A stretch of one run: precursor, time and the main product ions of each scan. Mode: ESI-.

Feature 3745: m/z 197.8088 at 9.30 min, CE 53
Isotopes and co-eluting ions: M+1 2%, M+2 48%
77.9553 4
91.9929 5
97.8992 4
160.8437 28
162.8406 100
192.9025 3
197.8091 27

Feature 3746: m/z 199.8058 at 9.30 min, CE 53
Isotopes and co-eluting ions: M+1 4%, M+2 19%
91.9929 26
162.8405 100
164.8379 84
199.8061 32

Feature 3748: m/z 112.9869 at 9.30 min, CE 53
68.9958 100
70.3306 3
91.3968 4

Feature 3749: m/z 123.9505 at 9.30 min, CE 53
65.9020 79
70.9465 100
79.9574 87

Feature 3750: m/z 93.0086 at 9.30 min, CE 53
50.1384 74
52.8560 74
56.8169 73
93.0104 100

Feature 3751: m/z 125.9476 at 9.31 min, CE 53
64.0082 94
71.1758 100
81.8303 82
85.8535 88
105.5180 85
108.7676 92

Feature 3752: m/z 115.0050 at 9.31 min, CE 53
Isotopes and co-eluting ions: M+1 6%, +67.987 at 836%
59.2885 78
68.5580 77
111.9943 100

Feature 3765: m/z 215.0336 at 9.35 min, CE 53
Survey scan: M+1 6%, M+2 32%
56.9129 26
91.9910 54
176.8481 40
198.8896 36
203.0784 36
209.0550 32
215.0323 100

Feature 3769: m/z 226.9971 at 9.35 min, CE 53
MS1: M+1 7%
69.0027 21
71.0141 87
72.9940 22
99.0100 44
112.9896 100

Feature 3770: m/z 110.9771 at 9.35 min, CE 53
56.9087 3
78.9595 3
79.9580 3
80.9657 100

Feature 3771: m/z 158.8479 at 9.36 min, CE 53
63.0961 11
91.9903 23
91.9951 13
158.8482 100

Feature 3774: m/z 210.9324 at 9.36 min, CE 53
54.0078 46
78.1138 48
87.0094 100
91.9897 88
178.9843 70
187.1972 67

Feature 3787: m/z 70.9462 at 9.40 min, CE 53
53.0032 100
57.4814 48
60.2236 44

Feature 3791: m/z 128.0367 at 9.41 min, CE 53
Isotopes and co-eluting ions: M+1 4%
81.6930 7
84.2784 9
91.9884 11
118.1587 9
128.0369 100

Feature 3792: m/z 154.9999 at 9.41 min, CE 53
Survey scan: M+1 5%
55.0188 100
83.0145 12
91.9905 13
155.0002 46

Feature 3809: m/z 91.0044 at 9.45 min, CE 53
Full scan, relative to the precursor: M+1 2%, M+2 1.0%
51.1893 84
57.1093 85
58.9682 85
59.4273 100
88.6969 91

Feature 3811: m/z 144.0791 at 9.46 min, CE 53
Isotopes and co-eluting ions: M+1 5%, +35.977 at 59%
73.0844 8
83.0620 33
97.0972 9
102.0572 100
114.0682 8

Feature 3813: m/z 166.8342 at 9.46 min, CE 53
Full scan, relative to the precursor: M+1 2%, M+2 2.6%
50.0392 12
68.9958 19
81.9536 16
91.9910 53
102.0220 14
126.0911 15
166.8343 100

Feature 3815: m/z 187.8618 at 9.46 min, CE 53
61.9883 100
72.9218 7
91.9926 9
99.9270 12
141.1591 7
141.8694 60
159.8800 34

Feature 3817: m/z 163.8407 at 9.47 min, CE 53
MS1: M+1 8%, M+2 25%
56.8889 27
60.9846 30
91.9936 43
163.8409 100

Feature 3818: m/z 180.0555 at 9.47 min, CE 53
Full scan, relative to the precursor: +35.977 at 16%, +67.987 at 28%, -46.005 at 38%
60.0206 69
63.8918 63
68.0103 65
91.9904 100
97.9983 64
102.0572 81
123.1208 66

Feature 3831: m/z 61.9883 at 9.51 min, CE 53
61.9884 100

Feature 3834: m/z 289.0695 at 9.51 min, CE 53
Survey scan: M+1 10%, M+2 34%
91.9871 100
91.9926 98
166.1807 84
278.2919 84

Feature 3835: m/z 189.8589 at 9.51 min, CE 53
53.9239 7
61.9885 100
91.9894 14
110.0261 11
142.9634 10
143.8663 49
161.8771 43

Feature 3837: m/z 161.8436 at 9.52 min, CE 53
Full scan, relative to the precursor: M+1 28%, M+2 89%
53.7508 34
60.9511 35
90.9582 47
135.7017 46
156.5266 46
161.8440 100

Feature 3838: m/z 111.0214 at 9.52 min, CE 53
60.0194 24
91.9927 88
111.0215 100

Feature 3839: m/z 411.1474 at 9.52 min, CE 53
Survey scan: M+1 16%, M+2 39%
50.9694 27
74.0250 79
91.9894 50
94.8654 31
294.8234 44
375.1707 100

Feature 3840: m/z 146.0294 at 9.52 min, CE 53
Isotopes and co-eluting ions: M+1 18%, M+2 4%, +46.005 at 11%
50.3560 61
56.2952 69
62.0128 72
85.5192 77
91.9925 100
118.4260 83

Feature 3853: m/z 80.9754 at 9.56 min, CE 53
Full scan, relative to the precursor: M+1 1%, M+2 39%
53.1047 92
56.5572 94
63.7757 100

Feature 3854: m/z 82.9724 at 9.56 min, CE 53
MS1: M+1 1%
66.9594 100
74.0689 6

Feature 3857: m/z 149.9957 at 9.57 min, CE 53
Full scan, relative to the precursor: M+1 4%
76.9957 44
91.9927 68
127.8650 44
149.9957 100

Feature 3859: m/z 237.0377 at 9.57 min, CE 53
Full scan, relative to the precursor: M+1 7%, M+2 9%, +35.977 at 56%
58.9962 100
67.0872 38
76.9347 41
76.9531 72
82.9464 41

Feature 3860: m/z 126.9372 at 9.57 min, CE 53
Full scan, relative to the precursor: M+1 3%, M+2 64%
82.9468 100
91.9918 37
117.8429 19

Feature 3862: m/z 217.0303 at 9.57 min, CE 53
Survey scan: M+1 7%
57.6272 56
58.0187 60
62.8671 53
79.5292 63
79.6050 66
83.8328 71
89.5922 60
91.9889 100
94.2798 60
118.6582 86
155.4132 67
184.7861 66

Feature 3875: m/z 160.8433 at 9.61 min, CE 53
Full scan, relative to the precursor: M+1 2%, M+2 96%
51.9916 1
58.9525 1
61.0627 1
85.0614 1
91.9914 1
145.8975 1
160.8435 100

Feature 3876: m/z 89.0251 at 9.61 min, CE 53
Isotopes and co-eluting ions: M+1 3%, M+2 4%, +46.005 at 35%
69.6368 2
71.0140 3
89.0251 100

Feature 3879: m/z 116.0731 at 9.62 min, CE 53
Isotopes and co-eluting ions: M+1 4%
54.2787 9
60.0790 8
63.8041 8
66.8573 8
67.3181 8
67.7849 8
76.4956 10
109.4152 10
116.0729 100

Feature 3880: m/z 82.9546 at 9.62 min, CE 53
66.9593 17
72.0064 1
82.9546 100

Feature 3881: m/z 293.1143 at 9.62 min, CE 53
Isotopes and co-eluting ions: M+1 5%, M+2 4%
60.0922 38
91.9889 96
164.0714 48
275.1092 47
293.1143 100

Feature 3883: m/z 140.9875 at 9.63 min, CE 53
53.3323 80
63.2448 98
76.3816 100
84.5058 84
86.3814 96

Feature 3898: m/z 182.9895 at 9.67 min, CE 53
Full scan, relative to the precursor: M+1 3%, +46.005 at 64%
68.9959 100
112.9871 26

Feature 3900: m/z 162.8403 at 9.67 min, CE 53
55.8773 1
62.6398 1
64.1758 1
64.9876 1
66.7268 2
91.9930 2
116.7100 2
162.8405 100

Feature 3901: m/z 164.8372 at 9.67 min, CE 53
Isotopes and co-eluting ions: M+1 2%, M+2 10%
79.9579 7
85.6866 6
111.0559 7
124.6215 6
164.8372 100

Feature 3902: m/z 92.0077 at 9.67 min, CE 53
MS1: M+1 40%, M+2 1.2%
50.2370 80
78.8685 100
87.2582 97

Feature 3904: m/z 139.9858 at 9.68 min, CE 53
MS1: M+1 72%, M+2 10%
86.0424 8
91.9872 8
91.9923 21
94.9448 8
95.9355 100
118.0754 9
130.9382 8
139.9861 45

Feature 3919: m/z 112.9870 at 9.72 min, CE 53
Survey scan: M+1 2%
68.9959 100
112.9872 3

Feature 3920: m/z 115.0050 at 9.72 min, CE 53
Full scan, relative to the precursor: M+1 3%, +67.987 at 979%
61.9126 25
64.3325 24
71.0140 100
72.5529 24
75.8255 29
76.3718 24
80.5804 27
91.9932 43

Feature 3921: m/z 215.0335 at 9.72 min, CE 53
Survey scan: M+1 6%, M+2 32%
54.0244 92
56.9292 82
57.2485 85
59.0472 81
125.5860 100

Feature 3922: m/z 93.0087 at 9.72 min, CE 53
57.3435 34
58.2882 55
63.1761 40
65.0144 46
74.1377 43
89.5598 47
93.0103 100

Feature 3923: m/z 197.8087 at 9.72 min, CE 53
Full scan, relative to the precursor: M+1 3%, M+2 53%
51.9151 5
91.9892 12
91.9941 8
160.8434 47
162.8406 100
197.8089 37

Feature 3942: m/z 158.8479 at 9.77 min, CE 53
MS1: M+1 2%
91.9928 29
124.2606 20
158.8478 100

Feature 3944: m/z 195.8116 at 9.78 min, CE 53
58.0879 7
85.1193 7
91.9911 13
109.8644 8
140.8867 9
147.1620 8
160.8434 100
195.8123 21

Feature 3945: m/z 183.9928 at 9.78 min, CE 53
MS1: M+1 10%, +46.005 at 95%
68.9958 100
69.9993 65
91.9925 19
98.0551 11
113.9913 24

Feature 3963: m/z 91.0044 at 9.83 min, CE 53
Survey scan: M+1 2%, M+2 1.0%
52.3283 92
55.4628 95
67.2580 96
69.0197 100

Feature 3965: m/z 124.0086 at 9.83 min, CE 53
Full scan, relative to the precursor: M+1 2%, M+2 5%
79.9577 43
80.9656 100
124.0089 12

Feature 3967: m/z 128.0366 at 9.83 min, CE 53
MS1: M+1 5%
67.2879 7
91.9909 9
122.2444 8
128.0368 100

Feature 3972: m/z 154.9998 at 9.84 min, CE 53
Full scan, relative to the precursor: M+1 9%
55.0188 100
62.7101 31
68.4467 29
75.1755 29
79.4770 32
91.9915 35
103.5659 31
107.2076 38
116.7531 40
122.7397 33
131.3739 35
139.6540 34
145.2501 34

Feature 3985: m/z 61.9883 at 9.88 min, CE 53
61.9884 100

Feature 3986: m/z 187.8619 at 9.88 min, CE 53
63.1857 46
69.5213 47
91.9917 67
99.9267 100
104.6872 46
111.3359 46
115.9228 56
120.5484 52

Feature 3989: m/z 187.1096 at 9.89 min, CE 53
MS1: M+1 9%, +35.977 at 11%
88.0412 38
91.9897 49
96.0223 35
187.1102 100

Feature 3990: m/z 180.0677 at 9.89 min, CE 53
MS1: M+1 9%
91.9899 93
94.0388 40
119.0509 37
120.0548 100
121.8783 45
139.8800 38
164.0446 92

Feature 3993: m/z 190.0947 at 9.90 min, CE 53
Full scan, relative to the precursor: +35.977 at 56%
91.9896 55
91.9943 36
172.0717 40
190.0951 100

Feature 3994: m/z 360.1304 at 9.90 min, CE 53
91.9883 45
91.9934 67
163.0410 58
180.0680 100
338.6731 43

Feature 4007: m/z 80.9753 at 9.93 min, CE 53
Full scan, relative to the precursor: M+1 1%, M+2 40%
52.5479 100
52.7981 93
54.2975 100

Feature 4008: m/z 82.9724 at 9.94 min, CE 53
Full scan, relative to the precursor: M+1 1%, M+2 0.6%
66.9592 100
78.9908 11

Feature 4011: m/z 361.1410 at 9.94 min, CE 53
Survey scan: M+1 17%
91.9883 30
91.9933 49
93.0355 45
119.0519 30
146.0798 21
163.0414 54
180.0682 100
218.9468 21
282.7000 23

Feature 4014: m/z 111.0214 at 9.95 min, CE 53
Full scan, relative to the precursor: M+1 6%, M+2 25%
50.1060 16
55.2155 17
66.5108 18
67.7686 20
77.1649 21
78.9594 23
84.7326 17
91.9914 35
111.0215 100

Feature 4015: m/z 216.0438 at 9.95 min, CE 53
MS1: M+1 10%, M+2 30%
80.5443 26
81.4964 27
91.9913 100
107.7659 24
115.8371 26
117.2721 26
147.5066 27
155.5895 28
190.3262 28
190.3466 26

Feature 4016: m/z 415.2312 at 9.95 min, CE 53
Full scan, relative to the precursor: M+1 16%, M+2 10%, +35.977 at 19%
91.9898 100
119.0687 33
131.0838 57
415.2325 39

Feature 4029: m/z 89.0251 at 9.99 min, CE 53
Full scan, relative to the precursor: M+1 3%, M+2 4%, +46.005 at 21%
71.0140 4
72.8964 2
72.9934 2
87.0098 3
89.0252 100

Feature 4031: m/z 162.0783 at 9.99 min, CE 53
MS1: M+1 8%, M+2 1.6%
85.2991 93
86.5122 79
86.7781 96
92.1566 86
102.9854 100
135.6988 98
143.8201 91

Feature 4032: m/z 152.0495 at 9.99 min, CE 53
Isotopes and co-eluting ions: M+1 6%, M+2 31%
71.9914 38
91.9899 100
118.0807 33
121.6627 43
149.4616 37

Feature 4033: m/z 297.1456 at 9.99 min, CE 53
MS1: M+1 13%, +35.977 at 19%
68.9959 33
72.0096 28
74.0295 24
79.9577 62
93.0358 43
96.9610 55
119.0525 39
141.1846 33
152.8676 24
163.0416 64
175.0019 26
180.0680 100

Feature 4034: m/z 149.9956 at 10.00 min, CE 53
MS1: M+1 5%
91.9932 66
121.0457 58
144.1246 58
149.9956 100

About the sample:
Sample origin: Mus musculus
Instrument: Thermo Q Exactive Orbitrap
Run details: material: duodenum intestinal content; treatment: vehicle (saline); time: 4 h after injection; treatment group: Vehicle; sample source: Intestinal content
Dataset: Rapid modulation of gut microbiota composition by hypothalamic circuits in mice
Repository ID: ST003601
